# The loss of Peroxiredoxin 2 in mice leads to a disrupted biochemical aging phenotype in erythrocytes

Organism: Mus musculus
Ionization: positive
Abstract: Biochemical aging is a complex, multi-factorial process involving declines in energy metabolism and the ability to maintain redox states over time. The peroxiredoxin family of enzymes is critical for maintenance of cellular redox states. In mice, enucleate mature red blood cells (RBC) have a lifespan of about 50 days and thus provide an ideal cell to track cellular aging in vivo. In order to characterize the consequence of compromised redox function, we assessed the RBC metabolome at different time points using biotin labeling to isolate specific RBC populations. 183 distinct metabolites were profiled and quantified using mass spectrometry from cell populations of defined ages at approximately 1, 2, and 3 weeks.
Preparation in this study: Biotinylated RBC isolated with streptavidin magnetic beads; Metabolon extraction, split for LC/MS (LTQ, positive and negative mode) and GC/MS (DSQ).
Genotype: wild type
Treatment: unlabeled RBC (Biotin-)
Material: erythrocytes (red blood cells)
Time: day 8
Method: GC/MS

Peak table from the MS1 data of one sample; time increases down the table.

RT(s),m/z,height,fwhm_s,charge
731,201.3,1.1e5,1,-
731,86.0,1.1e5,2,-
731,170.1,9.4e4,2,-
731,206.1,8.1e4,4,-
732,160.1,3.1e5,1,1
732,172.2,1.9e5,1,-
732,115.1,1.7e5,1,-
732,186.4,1.5e5,1,-
732,142.2,1.4e5,1,-
732,128.0,1.3e5,1,-
732,59.1,1.2e5,1,-
732,171.5,1.2e5,1,-
732,100.1,1.2e5,1,-
732,146.3,1.1e5,2,-
732,96.1,1.0e5,2,-
732,200.3,9.4e4,1,-
732,154.2,8.7e4,1,-
732,143.1,8.7e4,2,-
732,130.0,7.9e4,2,-
732,114.1,7.3e4,2,-
732,202.2,7.1e4,1,-
732,141.8,7.0e4,2,-
732,215.1,6.8e4,1,-
732,155.2,6.2e4,2,-
732,209.1,1.3e5,1,-
732,72.2,1.2e5,2,-
732,173.0,8.7e4,2,-
733,72.5,1.5e5,2,-
734,74.2,9.1e4,5,-
735,131.1,7.6e4,2,-
735,96.4,7.0e4,2,-
735,217.2,8.3e4,2,-
735,191.1,7.4e4,3,-
735,299.3,7.1e4,3,-
735,207.8,7.7e4,2,-
735,281.0,6.6e4,2,-
736,299.1,1.2e5,3,-
738,148.2,7.5e4,3,-
738,116.9,7.1e4,6,-
738,149.2,7.0e4,2,-
738,146.4,6.5e4,2,-
741,156.1,6.9e4,1,-
741,69.1,6.3e4,2,-
741,206.7,2.7e5,3,-
743,149.2,6.9e4,2,-
744,101.1,7.5e4,1,-
744,76.0,7.0e4,4,-
744,253.3,6.5e4,2,-
744,129.1,7.1e4,1,-
744,105.1,2.6e5,1,-
744,89.4,1.8e5,1,-
744,69.1,1.8e5,1,-
744,134.1,1.5e5,1,-
744,78.1,1.5e5,1,-
744,119.1,1.3e5,1,-
744,148.1,1.2e5,1,-
744,56.1,1.2e5,1,-
744,103.0,1.1e5,1,-
744,132.1,1.0e5,1,-
744,70.1,1.0e5,1,-
744,106.1,9.0e4,2,-
744,79.0,8.8e4,1,-
744,85.1,8.4e4,2,-
744,81.3,8.4e4,1,-
744,54.2,8.1e4,1,-
744,65.1,6.9e4,2,-
745,90.4,3.2e5,1,-
745,104.1,2.1e5,1,-
745,117.0,1.0e5,2,-
745,89.1,8.1e4,2,-
745,135.2,7.7e4,2,-
745,65.3,6.7e4,2,-
745,97.2,6.7e4,2,-
745,146.5,1.2e5,1,-
745,72.2,1.1e5,3,-
745,221.3,6.5e4,1,-
747,66.1,6.6e4,2,-
747,192.9,6.3e4,2,-
747,299.6,7.0e4,2,-
748,74.4,9.1e4,2,-
748,298.8,8.0e4,2,-
748,131.6,6.7e4,1,-
749,133.0,1.3e5,1,-
749,206.4,1.3e5,4,-
750,204.3,1.0e5,1,-
750,217.3,1.1e5,1,-
750,205.1,1.1e5,1,-
751,72.5,2.6e5,2,-
751,93.3,6.6e4,2,-
752,193.2,6.7e4,2,-
752,72.6,2.3e5,2,-
752,299.3,8.1e4,1,-
753,341.2,7.7e4,2,-
754,69.1,1.3e5,1,-
754,83.1,1.1e5,1,-
754,149.3,1.0e5,1,-
754,57.2,8.1e4,1,-
754,97.2,7.5e4,3,-
754,56.1,8.8e4,1,-
755,206.2,1.1e5,2,-
